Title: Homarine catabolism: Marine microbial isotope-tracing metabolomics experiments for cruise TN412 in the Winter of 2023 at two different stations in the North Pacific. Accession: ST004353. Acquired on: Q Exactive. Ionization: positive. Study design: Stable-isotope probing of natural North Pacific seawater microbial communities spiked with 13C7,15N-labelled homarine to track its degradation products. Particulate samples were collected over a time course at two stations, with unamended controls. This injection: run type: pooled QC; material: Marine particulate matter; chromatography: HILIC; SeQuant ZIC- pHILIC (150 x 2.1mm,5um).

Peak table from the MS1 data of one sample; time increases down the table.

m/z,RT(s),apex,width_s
177.113,1165,2.4e4,17
75.056,1166,2.1e5,17
282.030,1166,3.2e4,79
176.122,1167,8.6e4,20
164.921,1170,9.8e4,85
100.076,1171,1.4e5,81
228.196,1172,1.0e5,453
226.180,1173,2.8e4,148
294.952,1174,7.5e4,93
91.055,1175,8.4e4,120
177.055,1175,4.7e4,577
234.918,1175,4.6e4,97
120.024,1176,1.5e5,104
96.958,1176,1.0e5,140
77.039,1176,5.1e4,19
257.267,1176,4.1e4,23
383.218,1176,2.5e4,9
77.039,1177,4.7e4,49
112.062,1178,6.1e4,20
257.968,1180,2.7e4,27
239.923,1182,2.3e4,60
96.081,1183,4.1e4,81
92.037,1184,1.8e5,93
60.045,1184,1.5e5,241
374.904,1184,3.1e4,85
342.855,1188,8.2e4,14
337.899,1190,2.1e5,12
62.983,1190,1.7e5,198
364.837,1190,5.0e4,13
102.092,1191,1.3e5,114
386.819,1191,3.0e4,12
359.881,1191,2.8e4,11
354.926,1192,3.0e4,12
62.061,1192,2.1e5,14
124.043,1192,2.2e4,23
204.913,1194,3.4e4,55
203.956,1201,5.6e4,146
124.041,1203,3.3e4,35
136.950,1208,5.5e4,152
122.007,1209,4.9e4,113
